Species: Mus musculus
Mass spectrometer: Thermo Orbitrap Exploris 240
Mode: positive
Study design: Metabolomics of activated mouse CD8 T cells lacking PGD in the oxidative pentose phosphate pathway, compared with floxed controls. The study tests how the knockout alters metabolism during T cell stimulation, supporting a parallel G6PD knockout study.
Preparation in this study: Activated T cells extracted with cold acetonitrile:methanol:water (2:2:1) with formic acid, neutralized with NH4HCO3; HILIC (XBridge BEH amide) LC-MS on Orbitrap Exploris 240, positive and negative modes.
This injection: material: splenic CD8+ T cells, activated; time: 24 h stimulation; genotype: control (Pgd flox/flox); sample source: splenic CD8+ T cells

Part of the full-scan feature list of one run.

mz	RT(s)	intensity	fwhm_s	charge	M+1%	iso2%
838.560	250	4.1e5	14	1	52	-
200.242	250	2.7e5	24	-	-	-
876.560	250	2.2e5	11	1	64	35
808.513	250	1.7e5	14	1	49	-
810.530	250	1.3e5	15	1	46	-
200.245	250	9.7e4	23	-	-	-
123.059	250	9.5e4	4	-	-	-
784.514	250	8.9e4	13	-	-	-
200.246	250	8.8e4	12	-	-	-
834.528	250	8.7e4	15	1	54	-
816.646	250	7.3e4	14	1	51	-
207.159	250	6.1e4	46	-	-	-
900.560	250	6.0e4	10	1	52	-
800.580	250	5.1e4	12	-	-	-
890.575	250	3.7e4	8	-	-	-
720.588	251	1.6e5	14	1	58	25
327.149	251	1.4e5	13	-	-	-
650.476	251	4.7e4	4	-	-	-
162.058	252	4.3e5	17	1	6	-
776.580	252	9.9e4	6	1	42	-
131.118	252	7.2e4	23	-	-	-
218.092	252	4.0e4	14	-	-	-
814.560	253	1.7e5	15	1	48	-
201.236	253	6.4e4	25	-	-	-
748.549	253	4.6e4	4	-	-	-
858.526	253	4.5e4	15	-	-	-
134.081	253	4.3e4	10	-	-	-
762.530	253	4.2e4	13	-	-	-
750.565	255	2.3e5	6	1	41	-
528.180	255	1.3e5	11	1	34	-
179.040	255	9.7e4	10	-	-	-
177.043	255	9.6e4	10	-	-	-
180.065	255	7.1e4	10	-	-	-
145.032	255	6.5e4	21	-	-	-
788.545	255	6.4e4	13	1	47	-
337.142	255	5.7e4	34	-	-	-
135.102	256	7.8e5	39	-	-	-
152.128	256	5.6e5	49	1	5	-
130.086	256	3.8e5	11	-	-	-
524.371	256	1.2e5	34	1	31	-
212.149	256	1.1e5	27	-	-	-
230.248	256	1.1e5	5	-	-	-
148.043	256	7.2e4	9	-	-	-
226.122	256	6.4e4	46	-	-	-
522.355	256	6.1e4	34	1	34	-
183.996	256	4.8e4	28	-	-	-
279.159	256	4.8e4	46	-	-	-
144.102	256	4.7e4	20	-	-	-
624.236	256	4.6e4	83	-	-	-
316.285	256	4.4e4	38	-	-	-
364.142	256	4.3e4	25	-	-	-
158.154	256	4.2e4	44	-	-	-
266.105	256	4.2e4	32	-	-	-
354.120	256	4.2e4	27	-	-	-
703.575	257	7.7e5	15	1	42	10
157.083	257	7.4e5	48	-	-	-
332.331	257	6.6e5	46	1	22	-
133.086	257	3.1e5	28	-	-	-
496.340	257	2.5e5	34	1	25	-
200.231	257	2.2e5	13	-	-	-
217.104	257	1.2e5	23	-	-	-
168.123	257	1.1e5	34	-	-	-
177.112	257	1.0e5	28	-	-	-
173.078	257	8.6e4	67	-	-	-
701.559	257	6.7e4	18	1	54	-
219.104	257	6.0e4	33	-	-	-
189.066	257	5.4e4	8	-	-	-
290.123	257	4.7e4	40	-	-	-
126.066	257	4.2e4	8	-	-	-
305.303	258	2.4e5	38	1	11	-
242.284	258	1.6e5	33	1	16	-
347.083	258	1.5e5	25	-	-	-
162.066	258	5.0e4	13	-	-	-
573.238	258	4.5e4	20	-	-	-
227.175	258	4.2e4	12	-	-	-
315.144	259	7.6e5	8	1	14	-
297.133	259	2.4e5	8	1	17	-
353.116	259	2.2e5	29	-	-	-
337.126	259	1.7e5	7	1	15	-
360.362	259	1.1e5	94	1	28	-
122.081	259	8.9e4	27	-	-	-
181.999	259	5.0e4	27	-	-	-
165.075	259	4.8e4	9	-	-	-
296.135	260	1.9e5	11	1	8	21
360.202	260	1.6e5	8	1	18	-
158.087	260	4.0e4	28	-	-	-
208.154	261	6.9e4	16	-	-	-
353.091	263	5.7e4	29	-	-	-
124.087	263	5.5e4	27	-	-	-
195.117	264	4.1e4	27	-	-	-
409.200	264	3.8e4	27	-	-	-
195.129	266	4.8e4	23	-	-	-
180.159	266	4.8e4	27	-	-	-
136.062	266	4.0e4	19	-	-	-
195.118	266	3.8e4	20	-	-	-
811.668	269	9.6e4	59	1	58	-
134.117	269	5.4e4	50	-	-	-
241.183	269	4.7e4	21	-	-	-
200.232	270	1.3e5	9	-	-	-
436.342	270	5.5e4	28	1	30	-
388.254	272	4.1e5	19	1	17	-
741.098	272	1.4e5	31	-	-	-
745.092	272	5.9e4	33	-	-	-
739.100	274	1.1e5	34	-	-	-
743.095	274	1.0e5	32	-	-	-
737.103	274	4.7e4	35	-	-	-
769.129	274	4.1e4	23	-	-	-
250.093	276	1.3e5	19	1	13	-
202.173	276	3.7e4	10	-	-	-
432.280	279	2.2e5	19	1	20	-
240.180	280	6.5e5	24	-	-	-
284.207	280	4.8e5	21	1	10	-
182.165	280	4.6e5	20	-	-	-
184.181	280	3.9e5	32	-	-	-
183.149	280	3.0e5	20	1	6	-
167.154	280	2.8e5	16	1	7	-
159.149	280	2.5e5	24	1	6	-
328.233	280	1.9e5	17	1	13	-
141.138	280	1.8e5	17	-	-	-
196.154	280	1.3e5	25	-	-	-
158.117	280	1.3e5	20	-	-	-
201.159	280	8.4e4	20	-	-	-
156.149	280	7.4e4	25	-	-	-
223.191	280	7.1e4	17	-	-	-
212.212	280	5.9e4	21	-	-	-
143.154	280	5.9e4	19	-	-	-
125.107	280	5.8e4	21	-	-	-
251.223	280	5.7e4	17	-	-	-
300.169	280	4.5e4	36	-	-	-
372.259	280	4.2e4	19	-	-	-
238.227	280	3.8e4	20	-	-	-
202.173	285	4.3e4	18	-	-	-
476.306	287	1.3e5	23	1	20	-
211.107	288	1.7e5	27	1	8	-
272.185	288	6.6e4	23	-	-	-
127.050	290	1.0e5	24	-	-	-
520.332	297	7.0e4	23	1	23	-
267.145	300	3.3e5	35	-	-	-
188.128	301	5.0e5	36	-	-	-
564.358	307	4.7e4	22	1	25	-
328.233	324	1.0e5	22	-	-	-
202.078	326	6.2e5	16	-	-	-
716.026	326	9.2e4	116	-	-	-
722.016	326	4.8e4	121	-	-	-
718.022	327	1.1e5	116	-	-	-
720.019	327	8.9e4	132	-	-	-
171.152	327	4.3e4	8	-	-	-
217.105	328	3.1e5	50	-	-	-
714.029	328	4.8e4	110	-	-	-
715.047	332	6.9e4	33	-	-	-
185.165	333	4.7e5	10	-	-	-
170.076	333	4.7e4	45	-	-	-
202.078	335	6.1e5	9	-	-	-
251.077	336	1.0e5	43	-	-	-
152.071	337	7.6e5	31	1	6	-
703.576	340	6.7e5	36	1	45	13
167.093	340	3.7e5	8	-	-	-
701.560	340	1.3e5	31	1	48	-
170.086	340	5.1e4	49	-	-	-
125.107	342	5.5e4	34	-	-	-
170.087	342	4.0e4	9	-	-	-
137.046	345	4.7e4	46	-	-	-
152.071	346	7.3e5	11	-	-	-
136.112	346	4.6e5	36	-	-	-
170.085	348	4.5e4	27	-	-	-
242.284	350	4.8e4	58	1	19	-
130.159	351	4.9e5	22	-	-	-
170.077	351	4.3e4	52	-	-	-
144.982	355	3.5e5	31	-	-	-
130.159	358	5.6e5	6	-	-	-
202.078	359	6.2e5	21	-	-	-
208.154	360	5.6e4	42	-	-	-
675.544	360	3.9e4	33	1	43	-
136.112	361	4.7e5	16	-	-	-
130.159	364	6.1e5	6	-	-	-
177.044	364	5.8e5	34	-	-	-
158.117	368	1.1e5	11	-	-	-
713.037	370	6.6e4	10	-	-	-
202.078	373	6.2e5	6	-	-	-
177.044	375	7.2e5	11	-	-	-
713.108	375	4.6e4	65	-	-	-
711.046	375	4.0e4	16	-	-	-
711.111	381	4.0e4	37	-	-	-
130.159	382	6.3e5	11	-	-	-
178.159	384	7.3e5	31	-	-	-
202.078	384	6.1e5	5	-	-	-
136.112	386	5.0e5	22	-	-	-
185.165	390	4.7e5	14	-	-	-
136.112	391	5.2e5	14	-	-	-
202.078	392	6.1e5	7	-	-	-
123.100	392	2.0e5	148	-	-	-
715.039	397	4.2e4	4	-	-	-
711.045	397	4.1e4	19	-	-	-
178.159	398	7.3e5	24	-	-	-
202.078	398	6.2e5	6	-	-	-
175.086	402	5.8e4	19	-	-	-
289.100	403	3.8e4	8	-	-	-
711.038	404	8.6e4	51	-	-	-
715.031	404	7.2e4	43	-	-	-
186.185	404	5.8e4	16	-	-	-
768.554	404	3.8e4	7	1	48	-
225.034	405	5.9e4	16	-	-	-
260.071	405	4.7e4	19	-	-	-
170.154	405	4.7e4	18	-	-	-
123.092	406	1.0e5	35	-	-	-
782.570	406	5.1e4	6	1	57	-
810.602	406	5.0e4	8	1	48	-
784.587	406	4.4e4	6	1	37	-
786.601	406	4.1e4	7	1	56	-
760.586	408	1.4e5	7	1	49	17
191.073	408	6.4e4	14	-	-	-
732.555	408	6.2e4	7	1	37	-
758.570	408	5.6e4	6	1	51	-
734.571	408	5.5e4	5	-	-	-
706.540	408	5.3e4	5	-	-	-
189.058	409	5.3e5	13	1	6	2
218.092	409	1.1e5	9	-	-	-
165.021	409	9.5e4	12	-	-	-
904.591	409	7.1e4	4	1	56	-
836.545	410	7.6e4	8	1	52	-
224.095	410	7.3e4	14	-	-	-
683.185	410	7.1e4	4	-	-	-
814.561	410	5.8e4	8	1	46	-
309.126	410	5.6e4	6	-	-	-
812.545	410	5.6e4	8	1	56	-
838.560	410	5.2e4	8	1	54	-
790.561	410	4.6e4	8	1	59	-
788.545	410	4.4e4	8	1	43	-
840.575	410	3.7e4	8	-	-	-
450.322	411	5.8e5	4	1	28	-
162.058	411	4.2e5	8	-	-	-
544.340	411	2.6e5	5	1	27	-
438.298	411	2.2e5	4	-	-	-
502.293	411	1.8e5	5	-	-	-
686.232	411	1.7e5	4	1	34	-
550.387	411	1.6e5	5	-	-	-
546.356	411	1.5e5	4	-	-	-
467.348	411	1.5e5	4	-	-	-
480.345	411	1.4e5	5	1	31	-
570.356	411	1.3e5	4	-	-	-
572.372	411	1.2e5	4	-	-	-
533.326	411	1.2e5	4	-	-	-
703.576	411	1.1e5	5	1	49	-
548.372	411	9.9e4	4	-	-	-
202.216	411	8.8e4	4	-	-	-
538.164	411	7.8e4	4	-	-	-
713.042	411	7.5e4	8	-	-	-
466.329	411	6.2e4	7	-	-	-
526.293	411	6.2e4	4	-	-	-
977.324	411	5.1e4	5	-	-	-
762.528	411	4.7e4	8	1	47	-
528.309	411	4.2e4	4	-	-	-
312.362	412	4.9e5	4	-	-	-
510.356	412	4.5e5	4	1	24	-
307.111	412	4.4e5	5	1	16	-
284.331	412	3.6e5	4	-	-	-
494.325	412	3.4e5	4	1	25	-
480.309	412	3.3e5	4	-	-	-
468.308	412	2.7e5	4	-	-	-
482.360	412	2.6e5	4	-	-	-
343.295	412	2.2e5	4	-	-	-
393.240	412	2.0e5	5	1	19	-
437.266	412	1.9e5	5	1	21	-
583.324	412	1.5e5	4	-	-	-
510.136	412	1.4e5	5	1	25	-
428.277	412	1.4e5	5	1	23	-
352.132	412	1.3e5	4	-	-	-
419.256	412	1.0e5	5	-	-	-
476.277	412	1.0e5	5	-	-	-
508.376	412	9.4e4	4	-	-	-
452.277	412	7.4e4	4	-	-	-
200.237	412	6.8e4	7	-	-	-
459.251	412	6.7e4	5	-	-	-
145.032	412	5.8e4	8	-	-	-
478.293	412	5.2e4	4	-	-	-
435.251	412	5.2e4	4	-	-	-
606.061	412	5.0e4	32	-	-	-
239.140	412	4.9e4	5	-	-	-
190.050	412	4.6e4	5	-	-	-
500.277	412	4.6e4	5	-	-	-
426.261	412	4.4e4	4	-	-	-
709.032	412	4.2e4	7	-	-	-
456.308	412	4.0e4	4	-	-	-
180.065	413	3.1e5	5	1	7	-
339.048	413	3.0e5	45	-	-	-
312.547	413	1.5e5	74	-	-	-
311.548	413	1.5e5	24	-	-	-
289.041	413	1.4e5	17	-	-	-
212.149	413	1.3e5	19	-	-	-
202.086	413	1.1e5	5	-	-	-
310.550	413	1.0e5	29	-	-	-
313.545	413	9.8e4	19	-	-	-
130.156	413	6.4e4	3	-	-	-
227.659	413	6.1e4	19	-	-	-
713.100	413	5.4e4	16	-	-	-
472.555	413	5.3e4	19	-	-	-
130.162	413	5.0e4	11	-	-	-
471.556	413	4.5e4	9	-	-	-
660.063	413	4.0e4	21	-	-	-
388.254	414	6.5e5	9	1	18	-
151.096	414	5.7e5	39	1	7	-
305.157	414	4.4e5	9	1	11	-
237.196	414	4.1e5	6	1	13	-
133.086	414	3.9e5	18	-	-	-
432.280	414	2.5e5	7	1	18	-
327.201	414	2.1e5	7	1	16	-
177.112	414	1.3e5	15	-	-	-
476.306	414	1.2e5	6	1	20	-
447.052	414	8.7e4	26	-	-	-
449.192	414	6.3e4	6	-	-	-
124.087	414	5.8e4	17	-	-	-
714.998	414	4.3e4	7	-	-	-
711.103	414	4.2e4	22	-	-	-
564.359	414	4.1e4	6	-	-	-
711.004	414	4.0e4	9	-	-	-
473.553	414	3.8e4	23	-	-	-
500.054	414	3.7e4	17	-	-	-
124.040	415	2.2e5	17	-	-	-
713.034	415	1.7e5	19	-	-	-
365.550	415	1.6e5	28	-	-	-
230.047	415	1.5e5	16	-	-	-
126.037	415	1.3e5	17	-	-	-
349.183	415	1.1e5	9	1	16	-
713.108	415	8.2e4	32	-	-	-
389.056	415	7.8e4	19	-	-	-
520.333	415	6.7e4	5	-	-	-
182.190	415	5.9e4	12	-	-	-
195.118	415	4.4e4	7	-	-	-
314.544	415	4.4e4	19	-	-	-
821.068	415	4.0e4	14	-	-	-
195.129	415	3.7e4	12	-	-	-
872.077	416	5.2e5	35	-	-	-
287.044	416	4.9e5	16	-	-	-
283.050	416	4.6e5	17	-	-	-
141.067	416	2.8e5	19	-	-	-
232.044	416	2.1e5	16	-	-	-
143.064	416	1.9e5	17	1	15	-
501.054	416	1.5e5	34	-	-	-
183.034	416	9.8e4	16	-	-	-
234.041	416	9.7e4	15	-	-	-
869.082	416	9.1e4	30	-	-	-
874.573	416	9.0e4	26	1	78	67
607.059	416	8.6e4	35	-	-	-
873.575	416	8.5e4	22	-	-	-
367.547	416	7.5e4	34	-	-	-
194.070	416	7.0e4	16	-	-	-
715.105	416	6.6e4	32	-	-	-
503.051	416	6.5e4	29	-	-	-
442.059	416	6.4e4	15	-	-	-
196.067	416	6.3e4	14	-	-	-
554.556	416	6.0e4	24	-	-	-
495.063	416	5.2e4	27	-	-	-
721.055	417	6.9e5	35	1	5	23
551.062	417	6.4e5	20	-	-	-
874.074	417	6.2e5	29	1	81	62
873.076	417	6.0e5	29	-	-	-
342.044	417	5.6e5	16	-	-	-
148.043	417	4.3e5	11	1	4	3
871.079	417	3.8e5	14	-	-	-
550.063	417	3.5e5	19	-	-	-
337.051	417	1.6e5	39	-	-	-
497.060	417	1.5e5	28	1	22	-
715.032	417	1.4e5	14	-	-	-
364.552	417	1.3e5	35	-	-	-
366.549	417	1.3e5	41	-	-	-
713.566	417	1.2e5	34	-	-	-
341.045	417	1.2e5	34	-	-	-
712.568	417	1.1e5	14	-	-	-
551.561	417	5.7e4	19	-	-	-
871.578	417	5.7e4	28	-	-	-
819.074	417	4.3e4	20	-	-	-
554.057	418	7.5e5	19	-	-	-
499.057	418	2.0e5	29	-	-	-
448.051	418	1.6e5	17	-	-	-
545.207	418	1.4e5	13	1	29	-
445.055	418	1.1e5	22	-	-	-
872.576	418	7.6e4	13	-	-	-
363.553	418	7.3e4	28	-	-	-
553.558	418	7.1e4	19	-	-	-
609.056	418	6.2e4	20	-	-	-
716.562	418	5.2e4	26	1	71	36
368.546	418	4.1e4	15	-	-	-
178.040	418	3.9e4	16	-	-	-
555.056	419	4.5e5	19	1	58	24
446.054	419	2.9e5	20	-	-	-
391.053	419	2.6e5	19	-	-	-
393.050	419	2.6e5	22	-	-	-
444.056	419	2.2e5	20	-	-	-
870.080	419	1.9e5	34	-	-	-
419.552	419	1.6e5	19	-	-	-
395.047	419	1.3e5	17	-	-	-
714.565	419	1.3e5	28	-	-	-
392.052	419	1.2e5	26	-	-	-
417.555	419	1.2e5	19	-	-	-
713.026	419	1.2e5	12	-	-	-
549.065	419	1.1e5	16	-	-	-
344.041	419	1.1e5	16	-	-	-
711.570	419	9.4e4	14	-	-	-
605.062	419	9.2e4	21	-	-	-
150.112	419	8.2e4	9	-	-	-
